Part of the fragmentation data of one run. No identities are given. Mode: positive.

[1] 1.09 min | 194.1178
91.0545 1 | 99.0443 1 | 107.0490 3 |
121.0647 2 | 127.0392 1 | 135.0441 46 |
141.9708 2 | 142.9780 2 | 147.1164 1 |
148.0757 1 | 148.1125 1 | 149.0598 4 |
151.0756 1 | 153.0159 13 | 154.9953 2 |
170.9730 4 | 171.0265 37 | 173.0057 8 |
176.0323 3 | 176.0706 1 | 176.1066 4 |
188.9911 1 | 194.1180 100

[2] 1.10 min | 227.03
75.0172 1 | 83.0856 3 | 84.0444 2 |
91.0542 1 | 93.0699 1 | 100.1121 100 |
107.0852 1 | 111.0441 1 | 116.0706 2 |
121.0648 1 | 125.0600 1 | 128.9735 1 |
139.0863 2 | 182.0819 1 | 182.1170 2 |
201.1430 1 | 209.0241 3 | 209.0927 5 |
209.1343 2 | 209.1651 28

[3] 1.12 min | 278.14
110.0608 1 | 111.0436 1 | 129.0549 1 |
132.0656 1 | 172.1131 1 | 207.1455 1 |
207.9468 1 | 238.9980 1 | 260.0907 2 |
260.1302 2 | 260.1653 1 | 278.1398 100

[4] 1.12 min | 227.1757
83.0856 6 | 85.0284 1 | 100.1121 100 |
107.0492 2 | 109.1015 1 | 110.0596 2 |
116.0708 2 | 117.1390 1 | 125.0797 1 |
168.0650 1 | 182.0809 3 | 209.0228 1 |
209.0932 3 | 209.1341 1 | 209.1653 35 |
210.0769 2 | 227.1753 44

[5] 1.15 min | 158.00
78.9972 10 | 97.0077 43 | 106.9920 49 |
125.0026 100 | 130.0080 1 | 148.0186 2 |
158.0031 2

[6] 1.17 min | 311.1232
78.0241 3 | 81.0701 6 | 81.8974 3 |
83.0493 77 | 85.0648 5 | 86.0967 4 |
87.0444 6 | 93.0700 3 | 99.0438 3 |
101.0597 15 | 107.0865 3 | 119.0854 4 |
127.0754 5 | 129.0910 5 | 141.0913 17 |
149.0589 3 | 159.1020 5 | 179.1174 4 |
230.7536 3 | 231.1129 4 | 247.1078 12 |
248.0937 4 | 249.1243 4 | 265.1188 7 |
265.1559 4 | 266.1049 4 | 267.1330 5 |
268.1151 4 | 275.1022 14 | 293.1132 37 |
293.1495 15 | 294.0955 5 | 311.1242 100

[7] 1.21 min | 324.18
85.0286 1 | 115.0756 2 | 149.0245 1 |
235.1097 1 | 278.1036 1 | 279.1335 1 |
306.1016 1 | 306.1370 2 | 307.1268 2 |
324.1808 100

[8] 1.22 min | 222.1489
91.0543 1 | 98.0599 1 | 107.0856 10 |
116.0706 18 | 178.1224 2 | 204.1019 1 |
222.1491 100

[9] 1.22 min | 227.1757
83.0858 5 | 85.0285 1 | 100.1121 100 |
109.1012 1 | 122.0613 1 | 124.0764 2 |
126.0554 1 | 132.9455 1 | 135.0811 1 |
155.0824 1 | 181.0495 1 | 181.0986 1 |
182.0811 2 | 209.0934 2 | 209.1318 1 |
209.1650 30 | 227.1754 45

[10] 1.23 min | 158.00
78.9972 10 | 97.0077 42 | 106.9920 48 |
125.0026 100 | 130.0083 1 | 148.0187 1 |
158.0032 2

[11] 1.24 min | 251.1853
88.0395 16 | 99.0806 3 | 115.0752 16 |
117.0909 100 | 130.0969 3 | 140.1686 4 |
146.0601 62 | 175.1331 8 | 178.0224 4 |
189.1017 4 | 192.1012 6 | 205.0970 6 |
207.1133 8 | 233.0940 32 | 233.1278 24

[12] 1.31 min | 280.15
101.0597 79 | 105.1051 73 | 129.0185 72 |
145.9251 69 | 149.0235 86 | 220.0605 95 |
220.1327 100 | 234.1130 75 | 245.1013 89 |
259.0667 69 | 262.1066 89

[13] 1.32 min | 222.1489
91.0541 2 | 98.0601 1 | 107.0856 9 |
116.0707 17 | 178.1227 2 | 204.1019 1 |
222.1491 100

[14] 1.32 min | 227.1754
83.0857 5 | 100.1121 100 | 106.0037 1 |
135.0808 2 | 163.0756 2 | 182.0810 2 |
183.0753 1 | 209.1650 31 | 227.1755 40

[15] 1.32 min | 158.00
78.9972 9 | 97.0077 44 | 98.0599 1 |
106.9920 50 | 125.0026 100 | 130.0080 1 |
148.0186 1 | 158.0031 2

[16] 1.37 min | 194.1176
107.0493 2 | 109.0653 1 | 121.0650 3 |
134.0956 1 | 135.0441 35 | 141.9706 2 |
142.9779 1 | 147.1170 1 | 148.0752 1 |
148.1111 1 | 149.0602 4 | 151.0754 8 |
162.0908 1 | 163.0757 1 | 165.0911 5 |
167.0698 1 | 170.9733 4 | 171.0267 1 |
176.0707 1 | 176.1072 2 | 176.1443 1 |
194.1178 100

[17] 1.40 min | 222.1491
91.0542 2 | 98.0599 1 | 107.0855 9 |
116.0707 16 | 119.0491 1 | 178.1227 2 |
204.1027 1 | 204.1389 1 | 222.1491 100

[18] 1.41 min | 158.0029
78.9972 10 | 97.0077 41 | 98.0600 1 |
106.9920 50 | 125.0026 100 | 130.0078 1 |
148.0189 1 | 158.0030 2

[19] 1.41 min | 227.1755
83.0857 2 | 100.1121 100 | 109.0643 1 |
109.1014 1 | 110.0610 1 | 124.0756 1 |
125.0799 1 | 139.0756 1 | 139.0864 2 |
145.0661 1 | 151.0747 1 | 181.0977 1 |
195.0773 1 | 209.1649 31 | 227.1757 45

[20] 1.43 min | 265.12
99.0441 2 | 107.0850 2 | 122.1647 1 |
126.0550 5 | 137.0953 1 | 170.0811 6 |
188.0924 6 | 203.1181 2 | 204.1026 2 |
219.1134 3 | 247.1078 35 | 265.1193 100

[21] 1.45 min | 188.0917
82.0290 2 | 82.0651 1 | 83.0493 8 |
84.0446 32 | 86.0601 18 | 87.0444 2 |
96.0443 11 | 97.0284 2 | 98.0600 2 |
110.0603 7 | 111.0440 14 | 114.0550 33 |
126.0550 23 | 128.0706 100 | 129.0546 7 |
146.0812 69 | 156.0655 37 | 170.0809 10 |
188.0934 19

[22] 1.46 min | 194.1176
107.0492 2 | 121.0648 1 | 135.0441 28 |
137.0594 1 | 141.9708 1 | 142.9782 1 |
149.0596 3 | 151.0753 10 | 162.0917 1 |
163.0754 1 | 165.0912 7 | 170.9726 2 |
176.1068 1 | 194.1177 100

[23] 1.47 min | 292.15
108.9314 30 | 192.1378 44 | 246.0410 30 |
246.1132 31 | 246.1495 39 | 259.2756 25 |
264.1226 29 | 274.1096 100 | 274.1448 41 |
275.1029 36

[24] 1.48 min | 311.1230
81.0702 4 | 83.0493 100 | 85.0646 4 |
86.0965 15 | 87.0443 7 | 99.0440 5 |
101.0599 7 | 105.0700 3 | 122.0715 4 |
127.0756 7 | 129.0912 7 | 141.0913 19 |
159.1020 5 | 208.0965 4 | 265.1174 5 |
275.1030 17 | 276.0869 5 | 293.0809 5 |
293.1128 34 | 293.1466 5 | 311.1230 96

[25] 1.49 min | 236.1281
75.0576 1 | 102.0906 1 | 174.1278 2 |
176.0700 1 | 176.1068 1 | 180.1116 1 |
190.0859 2 | 190.1230 1 | 194.0798 1 |
200.1067 2 | 208.0245 2 | 218.0816 2 |
218.1168 9 | 236.1285 100

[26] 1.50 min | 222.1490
91.0542 2 | 98.0602 1 | 107.0855 10 |
116.0706 17 | 178.1226 2 | 204.1020 1 |
204.1383 1 | 222.1490 100

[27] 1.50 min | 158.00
78.9972 10 | 97.0077 42 | 98.0600 2 |
106.9920 50 | 125.0026 100 | 130.0078 1 |
148.0189 2 | 158.0030 2

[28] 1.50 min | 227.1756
83.0856 8 | 96.0814 1 | 100.1121 100 |
121.1006 2 | 124.0756 2 | 126.0544 2 |
139.0399 1 | 139.0870 1 | 140.0706 1 |
182.0820 2 | 203.9389 1 | 209.1352 1 |
209.1651 29 | 227.1754 49

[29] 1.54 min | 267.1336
75.0443 11 | 87.0441 1 | 91.0541 1 |
95.0495 1 | 99.0804 2 | 110.0597 2 |
111.0446 1 | 115.0751 2 | 117.0909 14 |
120.0808 7 | 133.0859 9 | 151.0741 1 |
164.0190 1 | 175.0745 2 | 179.0818 2 |
195.1129 2 | 221.1287 6 | 222.1124 3 |
231.1134 2 | 249.0018 1 | 249.0861 6 |
249.1244 20 | 250.0700 2 | 267.1345 100

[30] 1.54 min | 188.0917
82.0289 1 | 83.0492 3 | 84.0445 46 |
85.0284 2 | 86.0601 18 | 96.0444 18 |
97.0286 3 | 98.0600 3 | 106.0862 3 |
109.1433 1 | 110.0603 3 | 111.0443 12 |
114.0550 40 | 126.0550 29 | 128.0707 100 |
129.0547 7 | 142.0503 2 | 142.0864 1 |
146.0812 70 | 152.0700 2 | 156.0655 40 |
170.0819 10 | 188.0917 21

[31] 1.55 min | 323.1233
109.0644 2 | 136.0754 3 | 141.0539 2 |
168.0660 4 | 213.0314 3 | 254.8345 3 |
259.1049 3 | 260.0901 3 | 261.1235 5 |
262.1080 3 | 277.1176 12 | 287.1033 5 |
291.0977 4 | 305.0788 5 | 305.1128 26 |
305.1458 4 | 314.7792 3 | 323.1240 100

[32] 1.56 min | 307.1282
75.0444 2 | 96.0809 1 | 97.0287 2 |
97.0649 2 | 115.0755 3 | 117.0910 2 |
152.0556 1 | 180.1017 1 | 187.0754 2 |
244.0979 2 | 245.1287 3 | 261.1227 3 |
263.1406 2 | 263.1773 5 | 271.1078 3 |
289.0846 4 | 289.1183 19 | 289.1507 3 |
307.1290 100

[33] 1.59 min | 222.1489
91.0542 1 | 98.0601 1 | 107.0856 9 |
116.0707 17 | 119.0493 1 | 163.0388 1 |
178.1225 2 | 204.1019 1 | 204.1388 1 |
222.1491 100

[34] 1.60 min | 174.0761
82.0288 3 | 83.0129 1 | 86.0602 7 |
88.0758 6 | 96.0444 14 | 98.0601 2 |
100.0394 38 | 114.0550 14 | 118.0498 1 |
128.0707 43 | 132.0656 100 | 142.0500 34 |
156.0657 14 | 174.0761 12

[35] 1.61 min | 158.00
78.9972 10 | 97.0077 43 | 98.0601 3 |
106.9920 52 | 125.0026 100 | 130.0080 1 |
148.0188 1 | 158.0030 3

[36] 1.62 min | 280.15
87.9845 25 | 98.9154 23 | 149.0233 55 |
162.0928 29 | 202.0858 27 | 207.8986 25 |
216.1402 36 | 220.0603 61 | 220.1342 31 |
234.1495 53 | 262.1062 100 | 262.1453 55

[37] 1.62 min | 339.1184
83.0490 5 | 91.0205 4 | 93.8998 4 |
98.0602 5 | 118.0829 5 | 124.0757 6 |
162.0922 5 | 166.0507 6 | 173.0969 6 |
178.0865 6 | 184.0966 5 | 211.0758 5 |
250.1056 6 | 275.1005 23 | 277.1184 5 |
293.1134 27 | 303.0967 8 | 304.0813 11 |
314.1812 5 | 321.1081 68 | 321.1440 11 |
339.1182 100

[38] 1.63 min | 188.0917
82.0289 3 | 83.0493 3 | 83.0857 1 |
84.0445 31 | 86.0602 17 | 87.0443 1 |
88.0759 3 | 96.0445 14 | 98.0601 3 |
106.0863 6 | 110.0601 3 | 111.0440 8 |
114.0550 36 | 126.0551 36 | 128.0706 100 |
129.0547 4 | 132.0658 1 | 138.0546 1 |
142.0505 1 | 142.0864 1 | 146.0812 79 |
156.0656 39 | 170.0817 8 | 188.0920 16

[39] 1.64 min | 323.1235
80.9066 2 | 81.0336 2 | 88.9791 2 |
136.0764 2 | 153.9454 2 | 160.0603 2 |
213.0918 2 | 229.8483 2 | 233.1303 3 |
235.1073 3 | 259.1079 4 | 261.1223 3 |
263.1022 3 | 273.0879 4 | 277.0814 2 |
277.1175 11 | 279.1351 7 | 287.1015 10 |
287.1330 2 | 288.0856 2 | 291.1009 3 |
291.1353 3 | 305.0771 3 | 305.1129 30 |
305.1495 9 | 315.1970 2 | 323.1243 100

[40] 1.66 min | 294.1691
84.0810 1 | 87.0440 1 | 97.0650 1 |
102.0914 2 | 115.0757 3 | 147.0819 1 |
148.1119 1 | 206.0823 1 | 230.1175 1 |
234.1143 1 | 249.1265 1 | 249.1702 1 |
276.1223 1 | 276.1609 1 | 294.1698 100

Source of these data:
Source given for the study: environmental samples
Mass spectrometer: Q Exactive
Study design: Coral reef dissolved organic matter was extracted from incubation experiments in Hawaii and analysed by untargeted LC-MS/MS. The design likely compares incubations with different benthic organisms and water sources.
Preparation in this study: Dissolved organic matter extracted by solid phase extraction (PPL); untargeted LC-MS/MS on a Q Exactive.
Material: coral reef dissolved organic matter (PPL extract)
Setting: coral reef incubation experiment
Extract: solid phase extraction PPL
Project: Coral reef DOM - REACTOME Hawaii 2017
Repository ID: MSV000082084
